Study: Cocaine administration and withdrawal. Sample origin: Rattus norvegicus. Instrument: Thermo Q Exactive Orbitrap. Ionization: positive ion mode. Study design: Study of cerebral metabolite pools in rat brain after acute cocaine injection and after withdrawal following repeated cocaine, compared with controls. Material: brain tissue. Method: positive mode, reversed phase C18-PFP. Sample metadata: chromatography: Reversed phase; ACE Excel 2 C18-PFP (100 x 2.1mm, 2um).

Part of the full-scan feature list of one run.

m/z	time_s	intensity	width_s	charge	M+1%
124.2	96	4.0e4	19	-	-
453.2	96	2.6e4	6	-	-
488.8	97	1.1e5	2	1	34
276.2	97	4.3e4	7	-	-
226.2	97	3.6e4	2	-	-
181.1	97	1.2e5	18	-	-
96.1	97	8.6e4	3	-	-
472.3	98	5.3e4	4	-	-
221.1	98	4.7e4	2	-	-
257.1	98	4.1e4	5	-	-
393.1	98	3.3e4	2	-	-
259.2	98	6.2e4	4	1	28
327.2	98	3.6e4	2	-	-
391.1	98	3.0e4	2	-	-
568.8	98	3.0e4	3	1	51
304.1	98	2.8e4	3	-	-
253.2	99	1.1e5	2	-	-
153.2	99	7.5e4	20	-	-
455.2	99	6.0e4	2	-	-
389.2	99	3.1e4	2	-	-
234.1	99	5.9e4	3	-	-
339.2	99	4.5e4	2	1	31
427.2	99	2.9e4	2	-	-
210.1	99	7.9e4	2	-	-
264.1	99	7.2e4	3	-	-
228.0	99	4.2e4	2	-	-
364.9	100	4.9e4	2	-	-
214.3	100	3.9e4	2	-	-
215.1	100	3.5e4	6	-	-
256.3	100	2.6e4	4	-	-
182.1	101	4.5e4	9	-	-
298.1	101	3.0e4	2	-	-
319.3	101	7.6e4	8	1	31
302.3	101	4.1e4	2	-	-
283.1	101	3.2e4	4	-	-
412.0	101	7.0e4	2	-	-
315.2	101	5.4e4	2	-	-
481.4	101	3.4e4	6	-	-
482.2	101	3.1e4	3	-	-
361.7	102	6.7e4	2	-	-
393.0	102	3.6e4	2	-	-
226.2	102	3.1e4	2	-	-
179.2	102	1.2e5	2	-	-
148.1	102	4.2e4	61	-	-
483.1	102	2.7e4	2	1	29
405.2	103	4.2e4	2	1	33
339.2	103	3.0e4	2	-	-
383.3	103	2.8e4	4	-	-
404.2	103	7.1e4	2	-	-
217.1	103	8.1e4	3	-	-
398.2	103	3.3e4	3	1	36
413.2	104	7.5e4	2	1	24
100.2	104	6.8e4	2	-	-
366.2	104	6.1e4	2	-	-
150.1	104	6.9e4	2	-	-
244.0	104	4.3e4	2	-	-
297.4	104	3.0e4	2	-	-
241.2	104	3.0e4	5	-	-
279.2	105	7.5e4	11	-	-
485.4	105	7.1e4	2	-	-
416.2	105	3.3e4	3	-	-
430.8	105	3.0e4	2	-	-
269.2	105	5.4e4	2	-	-
411.2	105	4.7e4	3	-	-
353.0	105	3.9e4	2	-	-
505.5	105	3.9e4	2	1	47
192.2	105	3.3e4	2	-	-
267.1	105	2.9e4	3	-	-
265.8	105	4.6e4	2	-	-
456.8	105	4.5e4	2	1	40
223.2	106	4.6e4	7	-	-
301.0	106	1.2e5	2	-	-
282.9	106	5.8e4	1	-	-
346.1	106	4.0e4	11	-	-
216.1	107	4.9e4	2	-	-
247.1	107	3.6e4	2	-	-
226.2	107	3.3e4	3	-	-
201.1	108	8.0e4	2	-	-
184.2	108	5.1e4	5	-	-
510.1	108	3.5e4	2	-	-
358.2	108	3.3e4	4	-	-
379.2	108	2.8e4	2	-	-
162.0	108	7.0e4	19	-	-
228.2	108	5.2e4	2	-	-
220.1	108	4.5e4	3	-	-
455.2	108	4.1e4	2	1	32
193.2	108	3.5e4	9	-	-
651.1	108	3.3e4	3	-	-
177.1	108	2.8e4	10	-	-
230.1	108	2.7e4	4	-	-
290.1	109	4.3e4	2	-	-
105.2	109	3.4e4	9	-	-
222.2	109	3.2e4	16	-	-
333.2	109	3.2e4	2	-	-
185.2	110	6.4e4	19	-	-
204.1	110	5.0e4	6	-	-
251.2	111	1.2e5	2	1	22
257.1	111	1.0e5	2	-	-
385.0	111	6.7e4	2	-	-
161.2	111	3.8e4	8	-	-
324.2	111	5.9e4	2	-	-
231.2	111	3.6e4	3	-	-
218.2	112	6.6e4	3	-	-
587.0	112	3.8e4	4	1	22
377.2	112	3.2e4	2	-	-
354.1	112	2.9e4	4	-	-
492.9	112	2.7e4	4	-	-
128.3	112	1.2e5	2	-	-
318.0	112	8.3e4	2	-	-
305.0	112	5.2e4	2	-	-
317.3	112	4.2e4	2	-	-
308.0	112	2.8e4	2	-	-
172.2	112	1.2e5	2	-	-
345.4	112	6.7e4	3	-	-
144.3	112	6.3e4	5	-	-
171.2	112	4.6e4	2	-	-
287.0	112	3.7e4	2	-	-
243.3	113	1.1e5	2	-	-
259.1	113	4.1e4	2	-	-
650.9	113	3.3e4	3	-	-
189.0	113	3.0e4	2	-	-
449.7	113	2.8e4	2	-	-
338.1	113	6.4e4	3	-	-
264.1	113	6.1e4	2	-	-
302.3	113	4.0e4	2	-	-
485.5	113	3.1e4	3	-	-
244.0	113	3.1e4	3	-	-
521.1	113	3.0e4	4	-	-
219.1	113	2.9e4	4	-	-
441.0	114	1.2e5	1	-	-
299.2	114	5.6e4	2	-	-
363.6	114	5.3e4	2	-	-
574.4	114	5.3e4	2	-	-
337.0	114	5.1e4	2	-	-
382.2	114	5.1e4	2	-	-
265.0	114	4.9e4	2	-	-
226.0	114	4.8e4	2	-	-
121.3	114	4.1e4	2	-	-
297.0	114	3.7e4	2	-	-
300.1	114	3.3e4	3	-	-
943.4	114	3.0e4	3	-	-
411.9	114	2.7e4	3	-	-
330.1	114	6.9e4	6	-	-
225.2	114	6.7e4	3	-	-
311.1	114	5.2e4	2	-	-
525.8	114	4.5e4	2	-	-
527.1	114	4.3e4	2	-	-
660.1	114	3.2e4	2	-	-
416.0	114	2.8e4	2	-	-
682.0	115	8.9e4	3	1	37
246.2	115	7.9e4	3	-	-
352.1	115	6.5e4	7	-	-
354.2	115	3.2e4	3	-	-
439.1	115	2.9e4	2	-	-
404.2	115	1.2e5	4	1	40
628.5	115	6.5e4	2	-	-
269.1	115	4.2e4	2	-	-
359.1	115	3.9e4	2	-	-
221.2	115	3.8e4	4	-	-
260.1	115	3.5e4	2	-	-
303.2	115	3.4e4	3	-	-
403.5	115	3.3e4	3	-	-
471.7	116	5.8e4	3	1	19
384.3	116	5.7e4	2	-	-
301.3	116	3.6e4	3	-	-
418.2	116	1.1e5	2	1	38
629.4	116	9.1e4	3	1	34
203.1	116	6.1e4	2	-	-
436.0	116	4.3e4	2	-	-
398.2	116	3.9e4	3	-	-
653.6	116	2.9e4	2	1	33
193.2	116	2.8e4	4	-	-
429.3	117	9.7e4	3	1	30
690.3	117	3.4e4	2	1	54
293.3	117	3.2e4	3	-	-
549.0	117	3.0e4	2	1	34
856.1	117	7.8e4	2	1	39
257.1	117	1.1e5	2	-	-
551.1	117	1.1e5	2	1	37
385.0	117	9.3e4	3	-	-
210.1	117	6.7e4	3	-	-
378.3	117	3.3e4	2	1	30
389.1	118	6.0e4	2	1	36
194.2	118	5.5e4	4	-	-
536.1	118	5.2e4	3	-	-
536.9	118	4.6e4	3	-	-
227.1	118	3.8e4	3	-	-
95.8	118	6.7e4	5	-	-
504.0	118	6.2e4	4	1	24
537.8	118	5.5e4	2	-	-
347.6	118	4.8e4	3	-	-
580.0	118	3.3e4	2	1	44
353.1	118	3.0e4	4	-	-
787.8	119	9.5e4	1	1	42
95.4	119	4.6e4	3	-	-
542.3	119	3.8e4	2	1	43
212.1	119	8.1e4	5	-	-
223.2	119	7.2e4	2	-	-
226.2	119	5.2e4	2	-	-
382.3	119	4.5e4	2	-	-
233.2	119	3.0e4	4	-	-
463.9	119	2.9e4	3	-	-
195.1	119	9.4e4	7	-	-
449.0	119	3.8e4	3	-	-
298.1	119	3.6e4	2	-	-
176.1	119	3.4e4	4	-	-
355.2	119	2.8e4	4	-	-
526.6	119	2.7e4	3	-	-
209.3	120	9.7e4	14	-	-
189.1	120	5.1e4	2	-	-
467.5	120	4.9e4	2	1	30
622.9	120	4.3e4	2	-	-
264.0	120	4.0e4	2	-	-
219.2	120	6.5e4	2	-	-
246.2	120	4.8e4	2	-	-
149.1	120	3.3e4	21	-	-
252.1	120	3.3e4	4	-	-
281.2	120	2.7e4	4	-	-
435.0	120	5.5e4	2	-	-
532.3	121	8.5e4	2	1	38
315.3	121	3.6e4	4	-	-
260.1	121	3.7e4	2	-	-
95.7	122	7.3e4	4	-	-
242.2	122	7.0e4	2	-	-
710.6	122	3.6e4	2	-	-
440.0	122	3.3e4	2	-	-
320.1	122	3.0e4	2	-	-
438.1	122	7.1e4	3	-	-
492.1	122	6.2e4	2	1	45
319.1	122	3.6e4	3	-	-
280.1	122	3.5e4	2	-	-
602.5	122	3.0e4	2	-	-
238.3	122	7.9e4	2	-	-
536.8	122	6.0e4	3	-	-
237.3	122	3.9e4	3	-	-
422.1	122	3.7e4	2	-	-
335.2	122	2.9e4	2	-	-
363.5	122	2.6e4	3	-	-
382.1	123	1.1e5	2	1	27
576.9	123	9.6e4	3	-	-
381.3	123	4.6e4	4	-	-
475.1	123	3.8e4	3	-	-
576.1	123	2.8e4	1	-	-
876.8	123	5.5e4	3	-	-
738.8	123	4.4e4	2	1	44
447.1	123	2.8e4	4	-	-
442.1	123	2.7e4	4	-	-
736.7	123	2.7e4	3	-	-
380.2	124	8.7e4	3	-	-
373.3	124	6.1e4	3	-	-
184.2	124	4.4e4	9	-	-
488.9	124	4.4e4	3	1	46
473.2	124	3.2e4	3	-	-
456.0	124	3.1e4	3	-	-
342.0	124	1.2e5	3	1	27
257.0	124	8.8e4	2	-	-
203.2	124	8.3e4	2	-	-
427.9	124	6.7e4	3	-	-
698.8	124	6.6e4	2	1	32
432.0	124	5.9e4	2	1	45
467.8	124	2.8e4	3	-	-
201.0	125	5.3e4	3	-	-
545.7	125	4.4e4	2	1	44
386.1	125	2.8e4	5	-	-
276.1	125	2.7e4	4	-	-
232.1	125	1.2e5	2	-	-
231.1	125	5.9e4	2	-	-
578.2	125	5.1e4	3	1	37
351.4	125	4.0e4	3	-	-
264.0	125	3.5e4	2	-	-
230.0	125	3.4e4	3	-	-
229.0	125	9.7e4	2	-	-
212.1	125	9.6e4	2	-	-
210.2	125	7.4e4	3	-	-
233.2	125	5.0e4	2	-	-
211.3	125	4.5e4	2	-	-
526.4	125	3.5e4	2	1	50
310.2	125	2.9e4	2	-	-
293.4	126	5.2e4	2	-	-
577.7	126	4.3e4	3	-	-
429.1	126	3.8e4	3	-	-
551.1	126	8.5e4	2	1	28
627.6	126	7.6e4	2	1	37
447.8	126	7.6e4	2	1	24
671.0	126	3.7e4	2	1	27
746.6	126	3.1e4	2	-	-
290.4	126	3.0e4	2	-	-
451.4	126	2.8e4	3	-	-
152.2	127	4.8e4	51	-	-
253.2	127	2.9e4	7	-	-
226.3	127	2.7e4	5	-	-
261.2	127	4.2e4	3	-	-
389.2	128	6.5e4	2	1	34
475.1	128	3.2e4	3	-	-
240.2	128	4.9e4	3	-	-
237.2	128	4.7e4	3	-	-
645.8	128	4.3e4	3	-	-
542.0	128	6.4e4	2	1	25
625.2	128	5.2e4	3	-	-
257.0	128	4.3e4	3	-	-
255.1	128	3.6e4	2	-	-
361.4	128	3.4e4	3	-	-
553.2	128	2.9e4	3	-	-
581.7	128	2.7e4	5	-	-
295.1	129	1.2e5	2	1	19
469.3	129	1.2e5	2	-	-
375.9	129	4.5e4	2	-	-
626.0	129	4.4e4	2	-	-
306.3	129	3.6e4	2	-	-
635.3	129	2.7e4	3	-	-
357.0	129	5.8e4	2	-	-
374.1	129	5.8e4	3	-	-
519.9	129	5.2e4	3	-	-
380.4	129	5.0e4	3	-	-
187.1	129	3.9e4	19	-	-
228.2	129	3.4e4	6	-	-
381.4	129	2.6e4	2	-	-
393.3	130	6.2e4	2	1	35
570.6	130	4.9e4	2	-	-
95.6	130	4.1e4	5	-	-
129.2	130	3.8e4	5	-	-
634.3	130	2.9e4	2	-	-
492.9	130	7.4e4	3	-	-
423.5	130	5.4e4	2	-	-
550.4	130	3.5e4	2	-	-
371.0	130	3.4e4	3	-	-
252.3	130	3.4e4	2	-	-
264.0	130	3.2e4	3	-	-
268.1	130	3.1e4	3	-	-
668.2	130	3.0e4	2	1	45
493.5	130	2.6e4	3	-	-
218.1	130	3.9e4	3	-	-
259.0	131	5.4e4	6	-	-
501.2	131	5.2e4	2	1	41
499.1	131	4.4e4	2	-	-
500.4	131	3.1e4	3	-	-
432.6	131	2.7e4	4	-	-
229.2	131	2.9e4	2	-	-
416.1	132	1.2e5	2	1	38
260.1	132	5.4e4	2	-	-
678.6	132	3.5e4	2	-	-
652.1	132	3.4e4	2	1	39
278.2	132	3.2e4	2	-	-
280.3	132	3.0e4	4	-	-
277.0	132	4.7e4	2	-	-
239.2	132	4.0e4	9	-	-
582.0	132	2.7e4	2	-	-
256.1	132	1.0e5	6	-	-
300.4	133	7.7e4	3	-	-
599.6	133	4.2e4	3	-	-
353.4	133	3.4e4	2	-	-
515.5	133	2.9e4	4	-	-
193.2	133	8.3e4	2	-	-
743.3	133	5.2e4	3	-	-
436.1	133	4.5e4	2	-	-
340.3	133	4.4e4	2	-	-
191.3	133	4.2e4	2	-	-
403.1	133	4.1e4	2	-	-
655.1	133	3.4e4	2	-	-
327.1	133	3.1e4	3	-	-
427.4	133	2.9e4	4	-	-
481.4	133	2.7e4	3	-	-
194.3	134	6.3e4	3	-	-
355.1	134	2.9e4	2	-	-
821.9	134	5.6e4	3	1	70
348.9	134	1.1e5	2	1	27
335.8	134	5.0e4	2	-	-
339.0	134	3.0e4	4	-	-
666.4	134	2.7e4	3	1	56
431.0	135	8.6e4	2	1	27
471.9	135	5.0e4	2	-	-
870.7	135	4.2e4	2	-	-
484.6	135	3.3e4	2	-	-
869.9	135	3.3e4	3	-	-
264.5	135	3.2e4	2	-	-
335.1	135	3.4e4	2	-	-
430.3	135	3.2e4	3	-	-
317.7	135	2.7e4	4	-	-
164.1	136	4.5e4	7	-	-
337.2	136	2.8e4	4	-	-
259.3	136	6.5e4	3	-	-
359.4	136	4.6e4	3	-	-
553.2	136	4.2e4	3	-	-
684.1	136	3.0e4	3	1	58
286.1	136	2.7e4	4	-	-
343.1	136	3.3e4	4	-	-
835.4	137	3.0e4	2	-	-
295.1	137	4.8e4	3	-	-
510.5	137	3.0e4	3	-	-
442.0	137	2.6e4	2	-	-
452.1	137	2.9e4	2	-	-
474.1	137	2.8e4	2	-	-
247.1	137	2.8e4	6	-	-
512.3	137	2.7e4	2	-	-
225.1	138	3.3e4	3	-	-
516.1	138	3.0e4	3	-	-
393.3	138	2.7e4	2	-	-
229.2	139	3.4e4	4	-	-
144.4	139	3.2e4	5	-	-
473.1	139	2.8e4	7	-	-
